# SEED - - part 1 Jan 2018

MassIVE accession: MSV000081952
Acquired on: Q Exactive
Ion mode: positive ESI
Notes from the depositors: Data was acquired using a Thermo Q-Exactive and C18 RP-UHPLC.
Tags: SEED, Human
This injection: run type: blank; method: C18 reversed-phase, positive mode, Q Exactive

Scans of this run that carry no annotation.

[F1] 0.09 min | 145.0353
strong (>30%): 84.960 122.019
medium (5-30%): 97.008 99.044 102.970 120.981 121.966
weak (<5%): 56.965 71.049 127.039

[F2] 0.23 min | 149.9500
strong (>30%): 105.963 122.019
medium (5-30%): 99.003 100.024 105.003 107.950 125.961 128.019 130.966 132.004
weak (<5%): 71.930 82.947 89.940 97.008 105.034 118.035 123.973 146.030

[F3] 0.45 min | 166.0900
strong (>30%): 84.960 120.081
medium (5-30%): 102.970 120.981 142.967
weak (<5%): 103.054 121.084 131.049 143.997

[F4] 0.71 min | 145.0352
strong (>30%): 84.960 122.019
medium (5-30%): 56.965 97.008 99.044 102.970 120.981 121.966
weak (<5%): 71.049 85.963 135.008

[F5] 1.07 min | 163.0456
strong (>30%): 84.960 116.966 139.982
medium (5-30%): 80.945 102.970 105.033 117.055 120.981 140.030 163.046
weak (<5%): 69.034 98.955 99.044 115.970 134.013 135.008 140.982

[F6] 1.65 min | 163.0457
strong (>30%): 84.960 116.966 139.982
medium (5-30%): 80.945 102.970 105.034 117.054 120.981 140.030 140.982 163.046
weak (<5%): 69.034 83.013 98.956 99.044 134.012 138.986

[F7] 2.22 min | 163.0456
strong (>30%): 84.960 116.966 139.982
medium (5-30%): 80.945 102.970 105.033 120.981 140.030 140.982 163.046
weak (<5%): 98.956 117.054 134.012 138.986

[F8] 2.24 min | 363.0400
strong (>30%): 353.060 363.044
medium (5-30%): 70.059 80.880 84.960 91.929 93.980 208.040 335.047

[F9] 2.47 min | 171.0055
strong (>30%): 122.019 148.977 150.014
medium (5-30%): 99.004 107.951 125.961 130.967 131.930 132.004 149.941
weak (<5%): 89.940 90.903 149.961

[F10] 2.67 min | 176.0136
strong (>30%): 125.002 128.951 135.946 146.961 153.956
medium (5-30%): 55.935 88.968 97.008 106.992 107.950 125.961 151.937 158.003 158.961 166.030 176.014
weak (<5%): 90.948 114.971

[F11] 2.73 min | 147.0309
strong (>30%): 124.015
medium (5-30%): 64.928 69.034 84.960 88.953 97.007 102.970 122.019 123.023 123.964 142.026
weak (<5%): 77.068 83.049 85.029 86.955 86.964 104.042 120.023

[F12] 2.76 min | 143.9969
strong (>30%): 84.960 122.019
medium (5-30%): 56.965 79.018 88.023 102.970 120.024 120.981
weak (<5%): 70.013 97.008 116.002 121.966 134.012

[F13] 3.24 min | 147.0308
strong (>30%): 123.964 124.015
medium (5-30%): 69.034 84.960 88.953 97.008 122.019 123.022 142.026
weak (<5%): 59.065 64.927 83.049 85.028 86.096 102.969 106.963 107.018 120.024

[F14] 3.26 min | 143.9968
strong (>30%): 79.018 84.960 88.023 122.019
medium (5-30%): 56.965 70.013 102.970 120.024 120.981
weak (<5%): 97.008 97.029 121.966 134.013

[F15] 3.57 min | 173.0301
strong (>30%): 122.019 150.014
medium (5-30%): 99.003 125.961 130.966 132.003 148.977 149.940
weak (<5%): 90.903 107.951

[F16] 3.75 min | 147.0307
strong (>30%): 123.964 124.015
medium (5-30%): 64.928 84.960 88.953 97.008 122.019 142.026
weak (<5%): 56.965 76.878 83.013 83.049 85.963 105.954 106.963 120.981 123.023 147.030

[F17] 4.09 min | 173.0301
strong (>30%): 122.019 150.014
medium (5-30%): 99.003 125.961 130.966 132.003 148.977 149.940
weak (<5%): 90.903

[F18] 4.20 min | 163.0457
strong (>30%): 84.960 105.034 116.966 139.982 140.030 163.046
medium (5-30%): 80.945 100.024 102.970 120.981 134.013 138.034
weak (<5%): 113.964 122.020 135.008 140.981

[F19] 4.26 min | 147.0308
strong (>30%): 123.964 124.015
medium (5-30%): 64.928 84.960 92.018 97.008 122.020 142.026
weak (<5%): 55.995 64.988 83.049 88.953 100.076 105.954 123.022 129.830 138.034 147.030

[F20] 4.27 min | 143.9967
strong (>30%): 79.018 84.960 88.023 122.019
medium (5-30%): 56.965 70.013 102.970 120.023 120.981 121.966
weak (<5%): 80.016 81.014 90.020 97.008 97.028 134.012

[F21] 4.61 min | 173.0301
strong (>30%): 122.019 150.014
medium (5-30%): 90.903 99.003 131.930 132.004 148.977 149.941
weak (<5%): 125.961 130.966 131.974

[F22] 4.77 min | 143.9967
strong (>30%): 79.018 84.960 88.023 121.966
medium (5-30%): 56.965 62.929 70.013 102.970 103.955 120.981 122.019
weak (<5%): 81.014 90.019 97.008 97.028 116.972 120.024 134.013

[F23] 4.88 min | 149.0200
strong (>30%): 67.935 105.033 122.019 126.972 149.023
medium (5-30%): 86.007 88.953 95.031 97.008 99.003 121.029 124.967 128.951 132.003 140.029 140.951 144.983 146.974

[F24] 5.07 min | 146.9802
strong (>30%): 123.964
medium (5-30%): 64.928 105.954 124.015 146.980
weak (<5%): 84.960 142.026

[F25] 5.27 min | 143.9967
strong (>30%): 79.018 84.960 88.023 121.966
medium (5-30%): 56.965 62.929 70.013 102.970 122.019
weak (<5%): 81.014 97.028 103.955 116.972 120.981

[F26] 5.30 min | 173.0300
strong (>30%): 122.019 150.014
medium (5-30%): 90.903 99.003 130.966 131.930 132.003 148.977 149.940
weak (<5%): 125.961 131.974 173.030

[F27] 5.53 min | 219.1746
strong (>30%): 219.174
medium (5-30%): 127.166 128.950 153.832 172.953 175.183 177.976 203.143

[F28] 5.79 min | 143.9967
strong (>30%): 79.018 88.023 121.966
medium (5-30%): 56.965 62.929 70.013 84.960 102.970 122.019
weak (<5%): 81.014 90.020 97.028 103.955 116.972 120.981

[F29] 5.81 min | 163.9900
strong (>30%): 100.024 105.033 113.964 118.035 131.974 139.982 140.030
medium (5-30%): 72.937 84.960 90.948 116.967 140.972 142.026
weak (<5%): 54.952 69.034 69.994

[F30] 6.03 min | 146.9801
strong (>30%): 123.964
medium (5-30%): 64.928 105.954 124.015 146.980
weak (<5%): 83.013 84.960 121.966 122.020 142.025

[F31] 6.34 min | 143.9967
strong (>30%): 79.018 88.023 121.966
medium (5-30%): 56.965 62.929 70.013 84.960 122.019
weak (<5%): 80.016 81.014 97.028 102.970 103.955

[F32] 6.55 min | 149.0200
strong (>30%): 67.935 105.033 126.972 140.951 149.023
medium (5-30%): 51.941 82.063 88.023 95.011 95.031 109.076 110.084 121.028 122.019 140.030 144.982 146.975

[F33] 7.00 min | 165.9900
strong (>30%): 84.960
medium (5-30%): 102.970 120.981 124.087 143.997
weak (<5%): 83.060 125.986 142.967

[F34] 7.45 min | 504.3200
strong (>30%): 319.109 375.172 431.234
medium (5-30%): 57.070 67.926 263.046 263.280 313.017 468.813 487.296

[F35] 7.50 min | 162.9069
strong (>30%): 105.033
medium (5-30%): 51.068 68.056 84.960 90.062 116.972 119.139 132.967 140.030

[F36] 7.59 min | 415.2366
strong (>30%): 313.203 331.214
medium (5-30%): 295.193 332.222 369.229 415.238
weak (<5%): 89.865 109.058 178.212

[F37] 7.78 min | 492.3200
strong (>30%): 251.046 307.109 363.173 419.233
medium (5-30%): 57.070 148.063 159.086 309.386 364.175 395.452 475.292
weak (<5%): 52.068

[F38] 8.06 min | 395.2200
strong (>30%): 116.972 173.011 174.990 177.005 189.005 313.166 331.177 349.189
medium (5-30%): 115.964 116.984 131.000 157.016 158.995 181.052 187.027 203.021 209.083 367.199

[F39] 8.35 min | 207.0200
strong (>30%): 115.964 133.975
medium (5-30%): 84.960 116.972 156.991 165.991 184.001
weak (<5%): 143.997 165.114

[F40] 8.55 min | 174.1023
strong (>30%): 153.937
medium (5-30%): 94.900 116.972 134.071 135.927 159.093 171.948
weak (<5%): 107.061 116.011

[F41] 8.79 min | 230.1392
strong (>30%): 121.973 165.962 230.141
medium (5-30%): 118.949 119.957 120.965 148.087 184.889 188.978 189.114
weak (<5%): 58.960 149.082

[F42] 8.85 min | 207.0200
strong (>30%): 115.964 133.975
medium (5-30%): 165.114 165.991 184.002
weak (<5%): 116.972 124.087 148.087 156.991 166.097

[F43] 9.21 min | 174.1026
strong (>30%): 151.940 174.102
medium (5-30%): 133.930 148.087 149.941 158.072
weak (<5%): 96.042

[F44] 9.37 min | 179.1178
strong (>30%): 116.972 139.988
medium (5-30%): 57.935 111.968 113.964 129.979 131.975 138.103 179.118
weak (<5%): 98.961 121.076 139.087 139.098 139.964 148.962 157.973 162.102 164.081

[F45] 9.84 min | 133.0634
strong (>30%): 89.002 98.007 117.959 133.064
medium (5-30%): 65.026 88.004 90.000 99.006
weak (<5%): 53.924

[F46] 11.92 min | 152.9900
strong (>30%): 88.004 89.002 97.009 98.007
medium (5-30%): 70.942 71.940 100.014 101.011 111.020 111.968 112.018 112.967 115.964 117.959 129.979 133.975 135.970 138.980

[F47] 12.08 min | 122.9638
strong (>30%): 56.965 79.018 88.023
medium (5-30%): 70.013

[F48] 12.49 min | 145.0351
strong (>30%): 84.960 121.966 122.019
medium (5-30%): 62.929 97.007 99.044 102.970 103.956 116.972 118.967 120.981
weak (<5%): 56.965 85.963 126.972 127.039 134.012
